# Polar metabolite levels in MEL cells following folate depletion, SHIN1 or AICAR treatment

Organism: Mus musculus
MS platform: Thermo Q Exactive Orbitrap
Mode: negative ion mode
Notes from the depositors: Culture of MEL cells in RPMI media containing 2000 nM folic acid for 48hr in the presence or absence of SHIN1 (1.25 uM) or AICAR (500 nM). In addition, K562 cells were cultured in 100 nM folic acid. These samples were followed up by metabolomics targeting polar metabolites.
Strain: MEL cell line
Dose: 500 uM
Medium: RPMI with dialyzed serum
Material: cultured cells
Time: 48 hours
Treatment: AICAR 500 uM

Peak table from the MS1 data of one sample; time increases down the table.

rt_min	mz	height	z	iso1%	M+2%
2.01	251.105	1.7e5	-	-	-
2.01	152.083	1.6e5	-	-	-
2.01	178.073	1.5e5	-	-	-
2.01	197.083	1.5e5	-	-	-
2.01	215.105	1.4e5	-	-	-
2.01	271.094	1.4e5	-	-	-
2.01	253.144	1.3e5	-	-	-
2.01	132.020	1.3e5	-	-	-
2.01	186.067	1.3e5	-	-	-
2.01	214.109	1.2e5	-	-	-
2.01	188.083	1.1e5	-	-	-
2.01	296.126	1.1e5	-	-	-
2.03	155.108	5.2e5	-	-	-
2.03	254.030	3.4e5	-	-	-
2.03	282.207	2.6e5	-	-	-
2.03	166.040	2.6e5	-	-	-
2.03	149.009	2.2e5	-	-	-
2.03	273.025	1.5e5	-	-	-
2.03	335.140	1.2e5	-	-	-
2.03	153.092	1.1e5	-	-	-
2.03	169.123	9.7e4	-	-	-
2.06	243.014	7.1e5	-	-	-
2.06	556.326	5.4e5	1	28	-
2.06	498.289	4.6e5	1	29	-
2.06	289.101	2.6e5	-	-	-
2.06	240.051	2.3e5	-	-	-
2.06	176.071	1.8e5	-	-	-
2.06	255.014	1.8e5	-	-	-
2.06	433.079	1.5e5	-	-	-
2.06	435.095	1.3e5	-	-	-
2.06	316.031	1.3e5	-	-	-
2.06	226.181	1.2e5	-	-	-
2.06	146.047	1.1e5	-	-	-
2.06	313.056	1.1e5	-	-	-
2.06	583.345	8.6e4	-	-	-
2.08	209.057	3.9e5	-	-	-
2.08	200.057	2.3e5	-	-	-
2.08	201.113	1.6e5	-	-	-
2.08	146.055	1.5e5	-	-	-
2.08	273.061	1.5e5	-	-	-
